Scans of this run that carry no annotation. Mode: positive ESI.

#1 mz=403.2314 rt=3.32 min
(403.231, 100)
(331.209, 80)
(166.050, 35)
(332.212, 15)
(194.048, 8)
(331.173, 7)
(208.064, 6)
(224.059, 4)
(167.073, 3)
(202.110, 3)
(95.050, 2)
(81.071, 2)
(207.140, 2)

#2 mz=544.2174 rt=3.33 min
(284.149, 100)
(177.055, 71)
(169.013, 37)
(254.139, 34)
(498.211, 22)
(285.153, 20)
(145.030, 17)
(127.041, 12)
(266.139, 12)
(147.044, 11)
(235.120, 11)
(178.058, 8)
(544.216, 8)
(181.086, 6)
(221.104, 6)
(85.029, 6)
(209.105, 6)
(255.142, 6)
(499.214, 6)
(284.120, 6)
(145.052, 5)
(363.078, 5)
(103.041, 5)
(123.010, 5)
(220.100, 5)
(141.020, 4)
(306.138, 4)
(161.062, 4)

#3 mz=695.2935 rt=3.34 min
(519.257, 100)
(695.288, 47)
(185.042, 46)
(520.260, 37)
(361.073, 25)
(177.055, 12)
(521.269, 6)
(131.072, 4)
(362.083, 4)
(85.030, 3)
(127.041, 3)
(447.352, 2)
(199.023, 2)
(145.051, 2)
(207.068, 2)
(147.045, 2)
(137.061, 2)

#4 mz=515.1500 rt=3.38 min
(177.055, 100)
(145.028, 23)
(178.058, 12)
(127.039, 7)
(303.086, 6)
(109.029, 6)
(233.154, 5)
(113.098, 4)
(85.030, 3)
(177.034, 3)
(97.030, 3)
(105.020, 3)
(146.033, 2)

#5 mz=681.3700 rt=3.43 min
(681.369, 100)
(609.346, 40)
(447.293, 23)
(519.315, 20)
(610.349, 12)
(505.282, 7)
(448.303, 6)
(177.057, 5)
(520.330, 5)
(207.067, 3)
(147.046, 2)
(203.055, 2)
(109.029, 2)
(161.061, 2)
(193.088, 2)
(127.040, 2)
(205.050, 2)
(506.286, 1)
(611.366, 1)
(400.945, 1)
(85.030, 1)
(631.885, 1)
(145.053, 1)
(175.042, 1)
(302.929, 1)
(376.234, 1)
(194.045, 1)
(202.111, 1)

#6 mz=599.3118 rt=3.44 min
(127.039, 100)
(275.200, 95)
(85.029, 61)
(145.050, 54)
(103.041, 50)
(194.048, 43)
(95.087, 37)
(137.098, 33)
(113.098, 33)
(121.103, 32)
(163.114, 32)
(109.030, 30)
(257.194, 30)
(161.062, 29)
(293.216, 28)
(276.209, 27)
(147.119, 25)
(81.071, 24)
(173.135, 24)
(163.062, 24)
(219.141, 23)
(123.119, 23)
(97.030, 22)
(109.102, 21)
(165.093, 20)
(107.087, 18)
(199.149, 15)
(175.151, 13)

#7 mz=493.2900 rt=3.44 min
(265.086, 100)
(209.084, 87)
(155.120, 58)
(251.075, 41)
(149.060, 37)
(229.202, 34)
(181.089, 30)
(177.055, 29)
(119.051, 27)
(120.059, 27)
(266.095, 23)
(214.195, 19)
(98.098, 19)
(247.136, 18)
(100.077, 18)
(112.113, 17)
(84.082, 16)
(121.066, 13)
(153.092, 10)
(464.261, 10)
(93.035, 10)
(85.030, 9)
(81.071, 8)
(129.140, 8)
(181.052, 8)
(212.177, 8)
(127.040, 8)
(109.102, 8)

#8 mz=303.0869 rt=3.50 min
(167.034, 100)
(121.029, 71)
(163.039, 27)
(141.057, 11)
(168.040, 11)
(137.062, 9)
(122.034, 6)
(81.071, 6)
(186.115, 3)
(95.087, 3)
(167.072, 3)
(119.087, 2)
(164.044, 2)
(202.109, 2)

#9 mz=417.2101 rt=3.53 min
(417.210, 100)
(345.188, 77)
(273.167, 34)
(346.192, 16)
(167.073, 8)
(166.050, 7)
(181.052, 5)
(274.176, 5)
(191.073, 4)
(177.057, 4)
(345.148, 3)
(347.200, 3)
(167.056, 3)
(145.030, 2)
(147.045, 2)

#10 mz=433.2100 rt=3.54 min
(155.070, 100)
(433.209, 35)
(173.081, 19)
(166.050, 17)
(111.046, 14)
(217.111, 14)
(156.076, 12)
(389.181, 8)
(273.151, 7)
(83.051, 6)
(85.030, 5)
(237.152, 5)
(196.064, 5)
(123.118, 5)
(209.157, 5)
(127.041, 5)
(109.030, 2)
(127.077, 2)
(194.047, 2)
(129.056, 2)
(174.086, 2)
(119.087, 2)
(137.061, 2)
(255.163, 2)

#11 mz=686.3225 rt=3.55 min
(265.086, 100)
(521.275, 71)
(493.281, 55)
(155.120, 42)
(503.268, 29)
(119.049, 29)
(522.279, 26)
(239.187, 25)
(266.089, 24)
(257.201, 21)
(120.059, 20)
(504.272, 20)
(494.293, 18)
(448.231, 15)
(419.204, 12)
(265.060, 10)
(229.206, 7)
(84.082, 7)
(147.046, 7)
(98.098, 7)
(127.040, 6)
(251.074, 6)
(177.057, 5)
(100.077, 5)
(151.041, 5)
(145.030, 5)
(145.052, 5)
(205.050, 4)

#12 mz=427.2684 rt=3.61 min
(427.267, 100)
(147.044, 13)
(123.118, 5)
(397.134, 5)
(81.071, 4)
(202.111, 2)
(133.066, 2)
(231.141, 1)
(265.146, 1)
(119.051, 1)
(161.062, 1)
(109.103, 1)
(152.843, 1)
(171.119, 1)
(116.854, 1)
(303.065, 1)
(107.051, 1)
(248.175, 1)
(289.058, 1)
(81.035, 1)
(111.046, 1)
(105.071, 1)

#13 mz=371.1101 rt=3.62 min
(147.044, 100)
(181.052, 23)
(371.112, 15)
(148.049, 12)
(167.070, 8)
(119.051, 8)
(137.061, 5)
(187.077, 3)
(309.117, 3)
(123.118, 3)
(133.103, 2)
(81.071, 2)
(217.088, 2)
(107.087, 2)
(249.095, 2)

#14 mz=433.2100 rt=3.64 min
(155.070, 100)
(433.208, 42)
(173.081, 21)
(217.110, 14)
(111.044, 14)
(166.052, 10)
(389.180, 10)
(156.076, 9)
(83.051, 7)
(127.077, 6)
(101.061, 5)
(129.056, 5)
(196.063, 4)
(85.030, 3)
(390.190, 2)
(202.109, 2)
(123.118, 2)
(127.040, 2)
(145.051, 2)

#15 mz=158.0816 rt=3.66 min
(158.084, 100)
(125.004, 49)
(86.062, 36)
(146.964, 25)
(128.953, 24)
(97.009, 20)
(106.994, 16)
(135.947, 14)
(153.958, 13)
(87.046, 10)
(131.975, 9)
(112.078, 9)
(113.965, 8)
(125.963, 8)
(90.948, 7)
(114.973, 4)
(88.970, 4)
(107.952, 4)
(90.978, 3)
(78.998, 2)
(114.093, 2)
(131.087, 2)
(87.065, 2)
(105.936, 1)
(100.078, 1)
(114.129, 1)
(95.087, 1)
(108.960, 1)

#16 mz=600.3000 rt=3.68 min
(179.048, 100)
(147.044, 65)
(275.201, 54)
(162.022, 53)
(76.023, 34)
(308.091, 28)
(372.116, 19)
(371.113, 19)
(233.059, 16)
(257.190, 15)
(276.204, 15)
(293.212, 15)
(148.050, 14)
(167.071, 13)
(181.052, 13)
(127.041, 12)
(144.014, 12)
(600.304, 11)
(135.082, 10)
(81.071, 9)
(180.054, 9)
(95.087, 9)
(116.018, 9)
(145.051, 8)
(103.041, 8)
(85.030, 7)
(119.087, 7)
(453.250, 4)

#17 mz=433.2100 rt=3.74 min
(155.070, 100)
(433.208, 34)
(173.081, 21)
(111.044, 14)
(217.107, 13)
(156.074, 12)
(389.179, 7)
(83.051, 6)
(166.052, 5)
(123.118, 4)
(127.041, 4)
(127.077, 4)
(129.056, 4)
(151.113, 4)
(97.029, 2)
(199.099, 2)
(390.189, 2)

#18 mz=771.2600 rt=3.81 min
(205.047, 100)
(771.262, 72)
(175.037, 18)
(206.054, 14)
(429.161, 13)
(147.046, 11)
(184.076, 10)
(177.056, 5)
(161.061, 5)
(285.226, 5)
(207.067, 5)
(204.041, 4)
(127.040, 4)
(232.073, 3)
(430.165, 3)
(303.235, 3)
(176.043, 3)
(123.118, 3)
(577.812, 3)
(271.867, 3)
(224.059, 3)
(206.094, 2)
(85.030, 2)
(98.001, 2)
(91.082, 2)

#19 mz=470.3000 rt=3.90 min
(131.070, 100)
(103.076, 14)
(102.093, 11)
(132.074, 9)
(117.093, 6)
(189.114, 2)
(123.118, 2)
(175.135, 2)

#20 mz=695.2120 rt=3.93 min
(147.044, 100)
(161.060, 50)
(192.081, 33)
(193.086, 24)
(191.073, 18)
(311.096, 16)
(177.057, 13)
(133.066, 11)
(107.050, 7)
(105.071, 7)
(132.058, 6)
(393.137, 6)
(255.070, 5)
(119.051, 5)
(121.030, 5)
(131.050, 4)
(160.054, 4)
(207.067, 4)
(162.065, 4)
(181.052, 4)
(91.056, 4)
(283.063, 4)
(217.090, 4)
(173.061, 3)
(178.062, 3)
(151.060, 3)
(114.069, 3)

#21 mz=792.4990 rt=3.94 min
(131.072, 100)
(103.077, 12)
(147.046, 11)
(132.075, 5)
(161.062, 5)
(112.131, 3)
(189.114, 3)
(137.061, 3)

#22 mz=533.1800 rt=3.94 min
(147.044, 100)
(389.251, 67)
(461.273, 60)
(369.133, 29)
(337.108, 17)
(462.275, 16)
(287.060, 15)
(390.255, 13)
(148.048, 12)
(119.051, 10)
(177.057, 9)
(370.143, 8)
(153.056, 5)
(184.076, 4)
(229.089, 4)
(215.072, 3)
(91.056, 3)
(167.072, 3)
(338.116, 3)
(277.089, 3)
(131.051, 2)
(309.115, 2)
(302.140, 2)
(291.105, 2)
(305.085, 2)
(132.058, 2)
(137.061, 2)

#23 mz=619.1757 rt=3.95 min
(249.073, 100)
(287.061, 72)
(619.176, 66)
(147.046, 39)
(230.058, 21)
(192.080, 12)
(177.055, 12)
(248.067, 9)
(191.073, 8)
(277.220, 7)
(356.040, 7)
(195.972, 6)
(349.753, 6)
(142.009, 5)

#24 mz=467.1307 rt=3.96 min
(467.129, 100)
(251.095, 11)
(177.057, 6)
(410.304, 3)
(414.136, 3)
(102.117, 3)
(193.133, 3)
(93.071, 3)
(183.910, 2)
(201.131, 2)
(176.916, 2)
(242.113, 2)

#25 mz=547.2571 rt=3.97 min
(547.251, 100)
(147.044, 77)
(503.261, 61)
(504.264, 24)
(383.148, 15)
(461.259, 11)
(184.076, 11)
(299.204, 10)
(148.049, 8)
(351.124, 5)
(119.050, 5)
(177.056, 4)
(368.132, 4)
(271.044, 3)
(104.108, 3)
(462.263, 3)
(341.209, 3)
(123.118, 2)
(323.129, 2)
(107.051, 2)
(91.056, 2)
(301.074, 2)
(307.100, 2)
(127.040, 2)
(181.052, 2)
(144.006, 2)
(183.082, 2)
(119.979, 2)

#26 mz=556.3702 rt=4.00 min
(131.070, 100)
(177.055, 93)
(145.028, 25)
(169.050, 16)
(103.077, 10)
(132.076, 8)
(178.059, 6)
(103.040, 5)
(117.092, 4)
(127.040, 4)
(484.263, 4)
(483.265, 4)
(117.034, 3)
(189.115, 3)
(109.030, 3)
(285.080, 2)
(85.030, 2)
(147.045, 2)
(216.199, 2)
(350.386, 2)
(323.095, 2)

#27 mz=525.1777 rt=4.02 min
(147.044, 100)
(207.065, 49)
(277.217, 31)
(181.050, 29)
(329.102, 27)
(179.070, 18)
(333.133, 16)
(361.127, 15)
(119.049, 14)
(148.049, 11)
(330.105, 10)
(133.101, 10)
(259.207, 10)
(121.103, 9)
(278.224, 9)
(175.151, 8)
(137.098, 7)
(167.072, 6)
(273.116, 5)
(119.087, 5)
(331.087, 5)
(301.111, 5)
(93.071, 5)
(107.087, 5)
(109.102, 5)
(151.040, 4)
(208.070, 4)
(91.056, 3)

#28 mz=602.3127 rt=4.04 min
(455.257, 100)
(456.259, 32)
(272.119, 30)
(170.102, 28)
(352.230, 15)
(277.216, 14)
(273.129, 11)
(81.071, 8)
(457.265, 7)
(370.246, 5)
(95.087, 4)
(103.040, 4)
(179.051, 4)
(231.046, 3)
(527.286, 3)
(295.230, 3)
(121.102, 3)
(278.224, 3)
(147.118, 3)
(127.040, 3)
(147.045, 3)
(409.259, 3)
(111.082, 3)
(133.103, 3)
(447.351, 3)
(353.236, 3)
(334.224, 3)
(165.129, 3)

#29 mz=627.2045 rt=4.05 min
(147.044, 100)
(371.112, 30)
(181.050, 14)
(148.050, 12)
(119.051, 11)
(207.068, 10)
(209.084, 7)
(191.073, 4)
(177.057, 4)
(181.038, 3)
(372.122, 3)
(447.355, 3)
(167.073, 3)
(127.040, 3)
(223.064, 3)
(399.149, 2)
(91.055, 2)
(245.086, 2)

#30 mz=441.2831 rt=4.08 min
(441.283, 100)
(133.067, 10)
(123.118, 5)
(119.086, 4)
(81.071, 3)
(202.110, 3)
(277.721, 3)
(84.082, 3)
(328.296, 3)
(108.080, 2)
(87.045, 2)

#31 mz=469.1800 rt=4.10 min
(469.182, 100)
(133.066, 22)
(147.045, 10)
(123.119, 7)
(95.087, 6)
(81.071, 5)
(324.278, 5)
(462.164, 4)
(148.049, 4)
(107.050, 4)
(131.072, 4)

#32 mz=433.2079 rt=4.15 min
(155.070, 100)
(433.207, 32)
(173.081, 27)
(217.107, 16)
(111.044, 14)
(156.076, 12)
(83.051, 6)
(389.189, 6)
(127.077, 5)
(129.056, 5)
(81.071, 4)
(101.061, 2)

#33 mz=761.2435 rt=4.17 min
(147.044, 100)
(184.073, 18)
(371.112, 17)
(207.065, 10)
(181.052, 10)
(148.049, 10)
(119.051, 9)
(372.123, 6)
(236.153, 5)
(91.056, 4)
(86.098, 4)
(177.057, 4)
(209.083, 2)

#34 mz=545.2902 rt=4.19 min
(147.044, 100)
(277.216, 49)
(383.149, 40)
(295.226, 38)
(398.236, 22)
(416.254, 20)
(278.220, 15)
(381.135, 15)
(545.294, 14)
(95.086, 13)
(81.071, 12)
(121.103, 12)
(177.057, 11)
(296.236, 10)
(119.051, 10)
(107.087, 9)
(167.073, 9)
(137.098, 9)
(135.118, 8)
(93.071, 8)
(91.056, 8)
(351.127, 7)
(79.055, 7)
(249.223, 4)
(175.150, 4)
(133.103, 4)
(368.130, 4)
(231.105, 4)

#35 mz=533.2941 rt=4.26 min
(533.293, 100)
(461.272, 60)
(389.250, 51)
(147.044, 43)
(462.274, 20)
(184.076, 17)
(390.262, 13)
(104.109, 13)
(167.073, 12)
(287.060, 11)
(461.213, 6)
(369.137, 6)
(389.205, 5)
(177.055, 4)
(81.071, 4)
(123.118, 4)
(379.317, 3)
(307.856, 3)
(132.923, 3)
(119.087, 3)
(85.029, 2)
(88.873, 2)

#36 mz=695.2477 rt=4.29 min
(319.096, 100)
(147.044, 54)
(351.123, 49)
(320.101, 34)
(321.111, 31)
(291.106, 18)
(352.133, 17)
(340.136, 14)
(289.090, 12)
(309.115, 12)
(276.083, 7)
(290.096, 7)
(322.120, 7)
(277.089, 6)
(273.094, 6)
(305.085, 6)
(301.089, 6)
(167.072, 5)
(337.111, 5)
(119.051, 5)
(259.078, 5)
(191.073, 4)
(353.138, 4)
(137.061, 4)
(199.077, 4)
(177.057, 4)
(186.069, 4)
(260.085, 4)

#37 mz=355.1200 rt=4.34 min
(147.044, 100)
(148.049, 11)
(315.100, 11)
(119.049, 11)
(137.061, 6)
(268.267, 5)
(220.937, 2)
(81.071, 2)
(323.096, 2)

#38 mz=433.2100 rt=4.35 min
(155.070, 100)
(433.207, 41)
(173.081, 22)
(111.044, 17)
(217.111, 15)
(156.074, 10)
(127.077, 7)
(389.188, 7)
(83.051, 6)
(129.056, 5)
(363.121, 4)
(390.186, 2)
(166.052, 2)
(364.123, 2)

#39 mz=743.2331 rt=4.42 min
(147.044, 100)
(167.070, 40)
(181.050, 28)
(415.139, 26)
(387.144, 23)
(233.081, 16)
(119.049, 13)
(148.047, 10)
(201.055, 10)
(261.075, 9)
(107.049, 7)
(416.142, 7)
(388.148, 6)
(91.055, 5)
(205.089, 4)
(229.050, 4)
(168.074, 4)
(182.056, 4)
(145.067, 2)
(234.089, 2)

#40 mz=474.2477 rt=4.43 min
(119.086, 100)
(133.065, 39)
(147.067, 17)
(135.082, 12)
(147.045, 10)
(120.090, 5)
(107.087, 4)
(81.071, 4)
(129.056, 4)
(429.195, 4)
(113.063, 4)
(149.062, 4)
(123.118, 4)
(189.002, 4)
(229.146, 3)
(111.045, 3)
(83.050, 3)
(105.071, 3)

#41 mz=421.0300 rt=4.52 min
(421.026, 100)
(140.026, 5)
(253.053, 5)
(265.053, 5)
(293.047, 4)
(258.078, 4)
(156.021, 3)
(403.014, 3)
(281.036, 2)
(257.071, 2)
(230.085, 2)
(221.999, 2)
(229.076, 2)
(277.052, 2)
(237.047, 1)
(286.073, 1)
(255.050, 1)
(267.049, 1)
(142.023, 1)
(294.052, 1)
(339.054, 1)
(405.011, 1)
(254.056, 1)
(321.042, 1)
(242.088, 1)
(203.034, 1)
(266.060, 1)
(295.050, 1)

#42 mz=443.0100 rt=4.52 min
(443.007, 100)
(242.977, 2)
(243.984, 2)
(425.005, 2)
(178.028, 1)
(317.050, 1)
(426.007, 1)
(427.001, 1)
(345.044, 1)

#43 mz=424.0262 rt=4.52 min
(424.026, 100)
(142.023, 10)
(267.051, 8)
(255.050, 7)
(258.078, 6)
(158.018, 6)
(295.050, 6)
(230.083, 4)
(268.055, 4)
(283.038, 3)
(256.053, 3)
(296.054, 3)
(223.995, 3)
(257.073, 3)
(405.022, 3)
(259.086, 3)
(406.024, 3)
(229.080, 2)
(279.054, 2)
(239.048, 2)
(140.028, 2)
(341.056, 2)
(323.044, 2)
(203.037, 2)
(157.029, 2)
(143.028, 2)
(202.052, 1)
(175.041, 1)

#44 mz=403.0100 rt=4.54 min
(258.078, 100)
(377.130, 85)
(253.056, 81)
(140.028, 77)
(265.056, 72)
(293.052, 70)
(156.024, 59)
(230.087, 52)
(147.046, 51)
(229.078, 28)
(281.041, 24)
(267.052, 24)
(341.073, 21)
(395.146, 20)
(81.071, 17)
(177.056, 17)
(257.073, 17)
(277.056, 15)
(123.118, 15)
(276.322, 14)
(142.025, 14)
(157.030, 14)
(204.910, 14)
(318.215, 13)
(105.850, 13)
(294.058, 13)
(281.013, 12)
(277.221, 12)

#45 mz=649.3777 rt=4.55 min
(649.377, 100)
(505.335, 53)
(577.356, 48)
(578.359, 19)
(506.338, 16)
(184.075, 4)
(147.045, 3)
(507.348, 2)
(579.372, 1)

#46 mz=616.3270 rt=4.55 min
(469.272, 100)
(256.137, 34)
(470.276, 32)
(358.162, 25)
(147.046, 17)
(245.085, 12)
(277.220, 11)
(359.165, 8)
(471.276, 6)
(366.251, 6)
(384.263, 5)
(257.144, 5)
(81.071, 5)
(352.236, 5)
(95.087, 4)
(117.093, 4)
(224.113, 4)
(541.296, 4)
(177.056, 3)
(215.051, 3)
(569.048, 3)
(137.972, 3)
(123.118, 3)
(144.014, 3)
(131.052, 3)

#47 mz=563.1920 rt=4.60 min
(381.133, 100)
(147.044, 82)
(245.085, 35)
(399.152, 26)
(382.137, 25)
(335.093, 10)
(367.121, 8)
(119.050, 7)
(366.115, 7)
(321.116, 6)
(400.151, 6)
(349.112, 6)
(368.129, 5)
(351.088, 5)
(306.092, 5)
(148.049, 5)
(191.073, 4)
(177.056, 4)
(246.085, 4)
(192.080, 4)
(417.159, 4)
(181.051, 4)
(217.087, 4)
(350.118, 4)
(271.221, 3)
(99.885, 3)

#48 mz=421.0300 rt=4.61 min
(421.026, 100)
(253.053, 5)
(140.026, 4)
(265.054, 4)
(258.078, 4)
(293.048, 3)
(156.021, 3)
(403.013, 2)
(230.086, 2)
(281.036, 2)
(339.052, 2)
(221.999, 2)
(229.076, 2)
(257.075, 2)
(277.053, 1)
(405.011, 1)
(255.050, 1)
(295.050, 1)
(341.074, 1)
(321.048, 1)
(254.060, 1)
(286.078, 1)
(142.025, 1)
(202.053, 1)
(237.050, 1)
(294.057, 1)
(267.052, 1)
(203.037, 1)

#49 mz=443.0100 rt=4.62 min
(443.007, 100)
(133.067, 5)
(123.118, 3)
(147.046, 2)
(202.110, 2)
(302.004, 1)
(181.126, 1)
(157.101, 1)
(104.912, 1)

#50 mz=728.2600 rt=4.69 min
(147.044, 100)
(383.149, 45)
(245.081, 42)
(148.047, 17)
(246.085, 14)
(384.153, 14)
(167.070, 14)
(399.143, 9)
(368.122, 9)
(119.051, 7)
(367.125, 6)
(400.155, 6)
(339.129, 5)
(307.102, 5)
(231.105, 4)
(323.132, 4)
(181.052, 4)
(351.127, 3)
(308.106, 2)
(353.104, 2)
(229.089, 2)
(599.516, 2)
(107.051, 2)
(417.161, 2)
(233.082, 2)
(335.097, 2)

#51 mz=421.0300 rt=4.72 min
(421.025, 100)
(140.026, 6)
(265.056, 4)
(253.057, 4)
(293.052, 3)
(258.082, 3)
(403.024, 3)
(156.023, 2)
(224.059, 2)
(376.263, 1)
(257.074, 1)
(281.040, 1)
(339.056, 1)
(345.151, 1)
(222.002, 1)
(360.176, 1)
(158.021, 1)
(81.071, 1)
(147.045, 1)
(267.056, 1)
(203.036, 1)
(190.014, 1)
(90.115, 1)

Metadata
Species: Zea mays
MS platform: Q-Exactive
Study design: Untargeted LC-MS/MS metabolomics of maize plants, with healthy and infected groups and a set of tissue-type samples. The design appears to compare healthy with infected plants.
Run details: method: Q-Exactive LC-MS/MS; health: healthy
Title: 3D-Maize I
Tags: Maize, Metabolomics, LC-MS/MS
Accession: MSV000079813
